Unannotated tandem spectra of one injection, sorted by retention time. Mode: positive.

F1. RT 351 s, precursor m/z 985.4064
strong (>30%): 685.3188 745.3463 195.1165 143.0841 225.1675 117.0685 208.1211 363.2301 197.1349 981.4716

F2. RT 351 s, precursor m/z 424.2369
strong (>30%): 265.2518 326.2682
medium (5-30%): 266.2549 264.2681 327.2705 282.2784 275.1966 380.2586 141.0339 313.1997

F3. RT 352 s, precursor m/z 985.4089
strong (>30%): 985.4211
medium (5-30%): 155.0850 363.2307 117.0699 303.2089 141.0708 159.1139 119.0853 385.2114 904.4448

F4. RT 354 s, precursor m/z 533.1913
strong (>30%): 362.1272
medium (5-30%): 503.1359 105.0333 363.1288 163.0757 504.1395
weak (<5%): 399.1098 521.1447 531.3625 341.0717

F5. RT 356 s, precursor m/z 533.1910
strong (>30%): 362.1274
medium (5-30%): 105.0331 503.1383 163.0745 363.1300 531.3622 215.0224 504.1385
weak (<5%): 106.0380 364.1294

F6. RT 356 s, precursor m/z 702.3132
strong (>30%): 365.1350 163.0747
medium (5-30%): 343.1530 105.0332 344.1552 164.0790
weak (<5%): 360.3458 360.1781

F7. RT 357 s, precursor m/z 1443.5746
strong (>30%): 1383.5868 1384.5819 1385.5807 1323.5702 1324.5725 1263.5417 1439.6569 1357.5516 577.3140 1440.6658

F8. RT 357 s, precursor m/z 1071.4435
strong (>30%): 1067.5198 651.3080 891.3966 831.3715 389.2455 229.1155 205.1001 591.2879 129.0678 207.1148

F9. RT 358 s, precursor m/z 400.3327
strong (>30%): 283.2641 341.2672 163.1467 273.1064 152.0712 390.2090 257.2410 296.1621 314.7182 325.2520

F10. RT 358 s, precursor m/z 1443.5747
strong (>30%): 1383.5724 1384.5720 1324.5638 1439.6548 701.3655 1385.5837 1325.5580 1440.6582 219.1209 1264.5537

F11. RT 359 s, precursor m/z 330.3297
strong (>30%): 149.0594 312.3240
medium (5-30%): 105.0320 313.3306 294.3138 313.1825 174.1336 313.7033 111.1166 296.2563

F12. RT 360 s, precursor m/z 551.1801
strong (>30%): 149.0595 193.0851
medium (5-30%): 105.0328 150.0632 341.1013 194.0887
weak (<5%): 385.1263 195.0961 106.0377 342.1057

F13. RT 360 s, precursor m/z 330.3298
strong (>30%): 312.3248 330.3344 149.0594
medium (5-30%): 313.3307 105.0330 282.3145 294.3136 209.1215 268.2941 253.2112

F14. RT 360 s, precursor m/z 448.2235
strong (>30%): 163.0750 149.0583
medium (5-30%): 105.0324 164.0775 150.0620 177.1114 428.3263 386.7333 259.1643 95.0897

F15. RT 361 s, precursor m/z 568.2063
strong (>30%): 149.0596 341.1008 193.0856 105.0332
medium (5-30%): 342.1046 150.0624 194.0881 106.0351
weak (<5%): 343.1041 399.2426

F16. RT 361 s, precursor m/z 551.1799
strong (>30%): 149.0589 193.0853 105.0322
medium (5-30%): 341.1053 163.0721 150.0622 548.3730 194.0900 321.1295 395.2681

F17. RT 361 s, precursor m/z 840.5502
strong (>30%): 823.5405 147.0779 184.0696 562.8173 358.2159 555.2209 824.5317 837.4492 349.1357 231.1709

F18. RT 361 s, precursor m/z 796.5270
strong (>30%): 233.1911 780.5161 121.0636 779.5040 781.5068
medium (5-30%): 262.8291 234.1989 668.2334 153.1372 459.2291

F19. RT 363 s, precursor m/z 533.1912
strong (>30%): 362.1275
medium (5-30%): 503.1373 105.0331 163.0750 363.1306 399.1102 381.1006
weak (<5%): 504.1401 521.1464 364.1254

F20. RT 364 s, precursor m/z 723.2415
strong (>30%): 381.1087
medium (5-30%): 382.1115 383.1085 384.1154
weak (<5%): 282.2800 365.1337 105.0331 184.0724 604.2181

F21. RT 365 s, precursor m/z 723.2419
strong (>30%): 381.1087
medium (5-30%): 382.1116 383.1110
weak (<5%): 384.1183 164.0784 163.0723 105.0307 365.1384

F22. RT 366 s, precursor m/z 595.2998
strong (>30%): 177.0905 401.2137 377.1950 273.1674 105.0336 402.2198
medium (5-30%): 473.2725 111.0432 274.1687 505.2440

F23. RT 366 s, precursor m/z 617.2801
strong (>30%): 439.3531 177.0895 163.0741 438.3536 600.4195 602.3602 351.1836 427.2626 403.2249 121.0645

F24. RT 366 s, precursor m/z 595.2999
strong (>30%): 177.0903 401.2169 377.1953 273.1677
medium (5-30%): 163.0738 105.0331 378.1987 577.3016 178.0930 473.2757

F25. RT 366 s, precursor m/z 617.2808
strong (>30%): 438.3529 456.3647
medium (5-30%): 439.3571 600.4051 105.0330 265.1420 579.4237 371.2297 227.1243 163.0761

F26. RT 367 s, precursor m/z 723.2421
strong (>30%): 381.1092 382.1128
medium (5-30%): 383.1090 384.1093
weak (<5%): 301.1659 184.0762 105.0326

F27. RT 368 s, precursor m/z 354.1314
strong (>30%): 105.0327 163.0735 293.1233 303.0698 275.1342 286.0674
medium (5-30%): 269.1552 337.2360 318.2405 335.1909

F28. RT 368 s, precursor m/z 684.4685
strong (>30%): 324.3248 342.3363 325.3258
medium (5-30%): 163.0751 343.3408 105.0336 306.3148 504.2505 682.4385 405.1285

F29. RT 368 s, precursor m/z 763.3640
strong (>30%): 421.2313 163.0736
medium (5-30%): 437.0863 419.0694 422.2332 273.0966 436.0901 377.1169 438.0888 160.9852

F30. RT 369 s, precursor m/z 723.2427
strong (>30%): 381.1082
medium (5-30%): 382.1100 383.1088 365.1310 384.1101 227.1227 163.0741 317.1765 229.1288 245.0733

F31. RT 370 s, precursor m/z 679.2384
strong (>30%): 365.1349 337.1042
medium (5-30%): 366.1378 367.1363 338.1082
weak (<5%): 337.2036 339.1088 471.3004 677.4147 299.2080

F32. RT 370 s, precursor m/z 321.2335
strong (>30%): 263.2391 281.2422 241.1951 107.0818 129.0858 182.1548 303.1798 303.2348 127.1101 223.1434

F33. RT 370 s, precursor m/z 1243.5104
strong (>30%): 1183.5110 1063.4714 1064.4646 1125.5000 764.3696 281.1512 1124.4916 1123.4827 1003.4576 502.2935

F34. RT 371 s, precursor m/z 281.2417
strong (>30%): 263.2340 245.2248 149.1325 161.1305 147.1150 165.1252 179.1429 189.1641
medium (5-30%): 109.1013 133.1006

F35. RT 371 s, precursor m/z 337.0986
strong (>30%): 337.1033
medium (5-30%): 335.2219
weak (<5%): 221.1581 105.0323 259.1033 284.2174 291.2081 331.2204 126.9869 149.0584

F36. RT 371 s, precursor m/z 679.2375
strong (>30%): 365.1346 337.1033
medium (5-30%): 366.1378 338.1093 337.2024
weak (<5%): 367.1398 677.4304 263.2336 601.3389 663.3775

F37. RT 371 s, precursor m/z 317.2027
strong (>30%): 149.0597 105.0324
medium (5-30%): 245.2246 150.0617 121.1006 264.2394 169.1276 263.2362 190.1731 262.1847

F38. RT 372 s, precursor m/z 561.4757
strong (>30%): 543.4673 559.3506 261.1058 345.1978 525.4688 337.1040 157.1015 95.0855 145.1033 423.2413

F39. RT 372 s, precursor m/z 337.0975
strong (>30%): 335.1253 159.1164 141.0283 319.1935
medium (5-30%): 123.0105 151.1117 295.2049 279.2286 258.1474 328.2673

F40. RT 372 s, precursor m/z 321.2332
strong (>30%): 263.2370 303.2215 245.2282 189.1611 197.1506 281.2469
medium (5-30%): 135.1166 183.1400 103.0511 109.1001

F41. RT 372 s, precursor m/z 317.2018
strong (>30%): 149.0583 263.2366 105.0324
medium (5-30%): 245.2259 111.1152 264.2330 151.1090 193.1548 190.1686 163.0756

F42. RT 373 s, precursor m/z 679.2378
strong (>30%): 365.1349
medium (5-30%): 337.1054 366.1381 338.1058
weak (<5%): 367.1408 163.0730 677.3690 263.1837 337.2028 379.1465

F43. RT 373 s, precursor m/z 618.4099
strong (>30%): 438.3552 321.2382 439.3597 600.4109 138.0904 456.3686
medium (5-30%): 601.4128 457.3697 440.3651 337.1061

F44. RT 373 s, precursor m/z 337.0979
strong (>30%): 335.1264
medium (5-30%): 335.2174 295.1632 315.1485 303.2245 160.9927 319.2003 192.1412 221.1935 335.1784

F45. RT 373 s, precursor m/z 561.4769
strong (>30%): 523.3672 384.3106 109.1006 448.2929 207.1321 112.1185 335.1688 174.1230 129.0542 135.1204

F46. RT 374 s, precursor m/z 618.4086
strong (>30%): 438.3571 600.4083
medium (5-30%): 439.3596 456.3677 138.0897 457.3723 601.4146 337.1046 602.4152 321.2406

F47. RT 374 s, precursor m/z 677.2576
strong (>30%): 365.1340 337.1037
medium (5-30%): 366.1396 338.1072 337.2073
weak (<5%): 343.1562 367.1392 675.4305 163.0748 471.3307

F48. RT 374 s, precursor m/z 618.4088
strong (>30%): 438.3558 600.4090 439.3592 337.1045
medium (5-30%): 138.0916 456.3679 601.4188 338.1071 365.1375 408.3422

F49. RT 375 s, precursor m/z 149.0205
strong (>30%): 149.0234
medium (5-30%): 105.0318 121.0276
weak (<5%): 132.0025 106.0351 101.0606 122.0333 105.0486 130.9629 131.0517

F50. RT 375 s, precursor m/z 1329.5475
strong (>30%): 1269.5509 1270.5480 1209.5354 1210.5187 867.4235 1149.5007 1271.5352 1324.6202 528.3177 261.1608

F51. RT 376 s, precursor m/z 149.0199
strong (>30%): 149.0235
medium (5-30%): 105.0330 121.0270 121.0982 130.0032 124.0158 130.9663

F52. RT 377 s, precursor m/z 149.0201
strong (>30%): 149.0231
medium (5-30%): 121.0281
weak (<5%): 105.0325 122.0316

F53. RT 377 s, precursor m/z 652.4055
strong (>30%): 337.1038 184.0727
medium (5-30%): 149.0244 264.1586 104.1039 124.9982 338.1061 337.8386 133.0990 452.7292

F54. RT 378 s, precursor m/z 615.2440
strong (>30%): 337.1030
medium (5-30%): 338.1078 595.3944 577.3807 339.1078 301.1397 157.0990 320.2290 319.2258 596.4063

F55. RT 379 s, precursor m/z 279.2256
strong (>30%): 149.0229 279.2276
medium (5-30%): 123.1186 121.0272 169.1238 163.1111 133.0984 277.2194 109.1028 135.0881

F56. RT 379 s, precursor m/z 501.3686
strong (>30%): 483.3701 245.1366 227.1259 313.2744
medium (5-30%): 484.3686 125.0941 314.2734 189.1655 105.0670 458.1601

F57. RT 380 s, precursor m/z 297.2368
strong (>30%): 169.1213 279.2307
medium (5-30%): 123.1159 109.1001 135.1156 261.2221 137.1317 127.1105 170.1246 280.2339

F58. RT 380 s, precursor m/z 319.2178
strong (>30%): 317.2055 307.7314 139.1083 157.0217 203.0990
medium (5-30%): 213.1833 106.0361 133.0852 143.1089 245.0684

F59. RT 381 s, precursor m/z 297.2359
strong (>30%): 169.1217 279.2311 257.2455 280.2341 123.1178 109.1002
medium (5-30%): 155.1422 127.1109 239.2346 139.1118

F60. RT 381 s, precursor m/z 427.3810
strong (>30%): 324.3243
medium (5-30%): 325.3271 427.3855 326.3369
weak (<5%): 100.9947 119.0835 425.2807 93.0725 197.1395 381.3525

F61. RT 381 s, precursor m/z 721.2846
strong (>30%): 365.1367 379.1508 380.1516 366.1414
medium (5-30%): 538.3731 184.0746 705.4084 705.4760 397.2547 105.0731

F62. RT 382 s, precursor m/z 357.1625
strong (>30%): 163.0744
medium (5-30%): 177.0894 105.0330 119.0486 355.2811 120.0542 279.2292 105.0690 178.0938
weak (<5%): 338.3443

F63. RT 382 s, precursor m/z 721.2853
strong (>30%): 365.1355 379.1521 366.1374 380.1512
medium (5-30%): 705.4835 161.0937 163.0746 719.5323 367.1683 718.3866

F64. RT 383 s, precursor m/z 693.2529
strong (>30%): 379.1502 337.1034
medium (5-30%): 380.1559 213.1689 338.1036 690.4829 673.4394 691.4726 121.0733 170.1090

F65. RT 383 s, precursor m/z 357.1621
strong (>30%): 163.0746 177.0909 338.3404 105.0331
medium (5-30%): 119.0484 355.2830 339.3447 178.0943 341.3521 111.1145

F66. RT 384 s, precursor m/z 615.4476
strong (>30%): 319.2233
medium (5-30%): 320.2272 321.2276 612.4656 277.1990 133.0852 596.4428 337.1007 379.1506 595.4392

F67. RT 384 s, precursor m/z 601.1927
strong (>30%): 365.1328 422.3614 149.0608
medium (5-30%): 105.0340 584.4095 366.1360 440.3694 502.8195 599.4046 193.0858

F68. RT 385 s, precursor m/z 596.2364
strong (>30%): 163.0747 105.0329 149.0598 341.1004 193.0858
medium (5-30%): 399.1427 164.0771 369.1320 342.1006 150.0638

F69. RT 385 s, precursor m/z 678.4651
strong (>30%): 365.1331 337.1029 661.4504 379.1497
medium (5-30%): 366.1390 247.2043 380.1534 221.1433 243.1505 662.4540

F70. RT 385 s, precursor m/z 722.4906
strong (>30%): 379.1520 722.4978 365.1350 184.0732
medium (5-30%): 380.1545 129.0700 247.2055 185.0698 415.2299 719.4694

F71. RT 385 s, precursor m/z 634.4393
strong (>30%): 337.1024 617.4202
medium (5-30%): 338.1061 177.1112 618.4276 619.4361 291.2299 630.4677 365.1364 339.1531

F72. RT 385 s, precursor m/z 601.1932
strong (>30%): 365.1318 422.3616 440.3698 261.1093 423.3700 594.4170 596.3896 441.3731 366.1357 502.8255

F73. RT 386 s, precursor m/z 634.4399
strong (>30%): 617.4242 337.1043
medium (5-30%): 247.2035 454.3492 221.1414 618.4295 338.1055 365.1355 121.1011 632.3753

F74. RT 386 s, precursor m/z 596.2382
strong (>30%): 163.0740 149.0601 341.1002 105.0329 193.0872
medium (5-30%): 164.0763 155.0672 342.1059 133.0829 156.0790

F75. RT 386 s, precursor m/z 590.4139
strong (>30%): 573.3989 574.4023
medium (5-30%): 291.2347 121.0647 133.0848 221.1343 177.1121 588.3714 319.2191 575.3980

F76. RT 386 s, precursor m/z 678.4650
strong (>30%): 365.1347 337.1022 678.4750
medium (5-30%): 366.1376 338.1047 661.4525 662.4575 379.1551 121.0656
weak (<5%): 163.0739

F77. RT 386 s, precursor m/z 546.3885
strong (>30%): 529.3718 530.3778 403.2314
medium (5-30%): 177.1090 337.1032 131.0849 107.0835 531.3809 544.3645 133.0864

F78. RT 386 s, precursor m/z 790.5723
strong (>30%): 788.5721 773.5610
medium (5-30%): 340.1888 788.4547 146.1070 723.3244 788.4979 421.7253 580.8353 641.3423

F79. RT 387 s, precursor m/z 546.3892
strong (>30%): 529.3702 530.3739
medium (5-30%): 403.2293 177.1098 221.1347 291.2329 531.3785 336.2619 163.1150 265.1597

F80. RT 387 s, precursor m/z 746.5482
strong (>30%): 744.5447 729.5291 730.5259 331.1953
medium (5-30%): 135.0789 161.1165 184.0732 744.4393 118.0970 126.0991

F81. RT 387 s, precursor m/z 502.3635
strong (>30%): 485.3464 359.2043 486.3470 291.2283
medium (5-30%): 177.1115 133.0848 127.1484 335.2566 292.2429 394.2095

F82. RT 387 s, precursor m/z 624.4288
strong (>30%): 622.8898 622.3945 229.1591 605.3308 442.3375 621.4222 133.0861 605.4137 135.1159 269.1976

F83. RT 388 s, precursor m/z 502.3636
strong (>30%): 485.3478 486.3477 407.3360 359.2047
medium (5-30%): 360.2158 133.0858 408.3372 424.3623 209.1185 235.1286

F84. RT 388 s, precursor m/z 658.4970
strong (>30%): 365.1330 656.4941
medium (5-30%): 641.4860 163.0741 366.1337 133.0840 265.1643 135.0807 143.0851 642.4858

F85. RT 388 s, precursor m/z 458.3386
strong (>30%): 315.1797 441.3214 442.3191
medium (5-30%): 316.1823 458.3423 133.0848 177.1108 209.1147 161.0962 335.2610

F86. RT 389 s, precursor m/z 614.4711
strong (>30%): 597.4553 319.2217 598.4627 415.2513 612.4702
medium (5-30%): 595.4474 582.3597 133.0864 326.2352 596.4337

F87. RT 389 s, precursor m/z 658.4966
strong (>30%): 365.1354 656.4930 641.4818 642.4879 177.1100 366.1380 133.0845
medium (5-30%): 265.1658 163.0751 655.4211

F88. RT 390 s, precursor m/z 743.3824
strong (>30%): 483.3680 484.3685
medium (5-30%): 485.3809 125.0957
weak (<5%): 729.5343 313.2700 227.1241 109.1016 149.0560 728.5018

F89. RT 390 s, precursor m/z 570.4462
strong (>30%): 570.4539 553.4304 568.4414
medium (5-30%): 554.4310 133.0849 372.2272 371.2277 177.1133 271.2592 315.2923

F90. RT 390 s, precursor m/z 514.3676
strong (>30%): 505.8607 506.3604 508.3414 512.3288 512.8216
medium (5-30%): 133.0840 506.8629 508.8407 177.1106 245.1402

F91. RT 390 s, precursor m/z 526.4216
strong (>30%): 509.4043 526.4293 327.2004 510.4070
medium (5-30%): 133.0847 227.1251 245.1369 507.3790 309.1885 494.3136

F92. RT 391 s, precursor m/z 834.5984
strong (>30%): 832.6013 817.5934 184.0751 91.0581 133.0829 831.4364 107.0901 169.0810 402.1876 529.3007

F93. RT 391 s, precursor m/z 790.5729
strong (>30%): 773.5580 788.5727 133.0841 265.1607 774.5625 315.2950 221.1357 309.1967 456.3110 775.5622

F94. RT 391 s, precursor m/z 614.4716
strong (>30%): 597.4518 612.4648 598.4576 415.2538
medium (5-30%): 221.1419 243.1507 596.4351 133.0851 177.1119 599.4684

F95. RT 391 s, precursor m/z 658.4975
strong (>30%): 641.4852 656.4904 459.2818 642.4890
medium (5-30%): 639.4365 177.1152 213.1287 621.4117 221.1391 451.3163

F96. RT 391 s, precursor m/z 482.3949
strong (>30%): 465.3795 283.1744 177.1105
medium (5-30%): 133.0876 463.3538 467.3861 221.1371 466.3837 315.2891 243.1541

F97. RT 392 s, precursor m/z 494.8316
strong (>30%): 492.8653 492.3634 483.8499 486.3224 484.3546 486.8276
medium (5-30%): 392.7474 309.1912 133.0838 484.8518

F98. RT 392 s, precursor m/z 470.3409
strong (>30%): 461.8371 464.3153 462.3370 468.2957
medium (5-30%): 451.3580 464.8133 133.0863 370.7364 468.7908 124.0786

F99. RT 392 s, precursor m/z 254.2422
strong (>30%): 219.2101 163.0734 237.2182 135.1169 163.1472 125.0965
medium (5-30%): 170.1522 114.0921 195.2111 111.1176

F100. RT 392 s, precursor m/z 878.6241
strong (>30%): 861.6122 133.0880 862.6205 267.1608
medium (5-30%): 874.4785 515.6135 876.5120 175.0978 433.2473 859.5433

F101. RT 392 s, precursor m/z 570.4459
strong (>30%): 553.4305 371.2244
medium (5-30%): 568.4410 554.4324 133.0860 177.1131 221.1366 555.4341 551.4084 316.2924

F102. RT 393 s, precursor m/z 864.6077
strong (>30%): 861.6071 133.0859 161.0988 475.2541 848.5958 265.1565 847.5873 195.0626 727.4101 862.6301

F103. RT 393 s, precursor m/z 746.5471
strong (>30%): 729.5386 730.5347 177.1135 483.3706 227.1231 133.0824
medium (5-30%): 184.0714 464.3474 506.9417 213.0441

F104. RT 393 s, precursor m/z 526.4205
strong (>30%): 509.4039 510.4054 327.1985
medium (5-30%): 133.0852 177.1113 328.2000 309.1892 508.3886 507.3861 245.1379

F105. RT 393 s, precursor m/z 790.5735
strong (>30%): 773.5561 774.5667 133.0846
medium (5-30%): 315.2868 117.0912 309.1912 177.1129 420.2485 271.2623 729.5350

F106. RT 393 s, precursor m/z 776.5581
strong (>30%): 759.5452 133.0849 773.5571 760.5494
medium (5-30%): 265.1681 441.2658 591.3646 774.5616 134.0878 397.2490

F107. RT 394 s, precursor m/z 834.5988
strong (>30%): 817.5818 427.1526 133.0864 221.1374 818.5812 177.1123 184.0701 205.0815 539.3180 428.1543

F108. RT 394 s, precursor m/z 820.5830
strong (>30%): 635.3885 817.4449 309.1946 177.1087 817.5865 339.2250 650.3966 662.7556 804.5696 633.9872

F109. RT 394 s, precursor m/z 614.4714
strong (>30%): 597.4559 598.4593
medium (5-30%): 221.1359 612.4614 177.1112 415.2537 599.4608 315.2898 309.1877 327.1969

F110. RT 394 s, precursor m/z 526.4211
strong (>30%): 509.4027 510.4061 327.2024
medium (5-30%): 177.1112 507.3741 221.1364 133.0834 508.3769 245.1393 337.2721

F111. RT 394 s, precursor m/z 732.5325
strong (>30%): 715.5167 730.5365 729.5368 177.1110 716.5240 271.2600 547.3397 397.2435 221.1371 717.5311

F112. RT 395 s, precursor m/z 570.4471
strong (>30%): 553.4304 554.4331
medium (5-30%): 371.2262 133.0852 315.2863 177.1099 221.1391 243.1454 568.4449 481.2972

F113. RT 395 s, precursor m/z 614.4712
strong (>30%): 597.4585 598.4607 415.2512
medium (5-30%): 337.1032 221.1385 612.4653 265.1622 599.4580 582.8638 133.0838

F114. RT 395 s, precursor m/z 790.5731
strong (>30%): 773.5640 774.5637
medium (5-30%): 775.5712 177.1109 309.1929 397.2412 271.2585 359.3299 315.2916 788.4753

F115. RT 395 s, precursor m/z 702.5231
strong (>30%): 685.5079 686.5138 365.1333
medium (5-30%): 133.0850 503.3049 177.1122 315.2909 221.1384 687.5082 353.2159

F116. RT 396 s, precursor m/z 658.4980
strong (>30%): 641.4829 642.4853
medium (5-30%): 459.2767 133.0844 177.1099 309.1912 643.4847 561.3940 315.2874 353.2192

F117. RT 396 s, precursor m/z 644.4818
strong (>30%): 627.4672 133.0858
medium (5-30%): 641.4820 628.4684 459.2783 221.1366 177.1104 301.2766 353.2122 309.1876

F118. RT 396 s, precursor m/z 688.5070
strong (>30%): 685.5096 671.4959 133.0838 672.4918
medium (5-30%): 177.1107 503.3070 221.1354 686.5148 271.2671 309.1871

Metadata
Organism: Homo sapiens
Mass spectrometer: maXis
Study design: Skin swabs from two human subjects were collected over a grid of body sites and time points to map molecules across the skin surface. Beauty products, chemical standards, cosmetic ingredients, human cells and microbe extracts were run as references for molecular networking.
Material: skin swab
Title: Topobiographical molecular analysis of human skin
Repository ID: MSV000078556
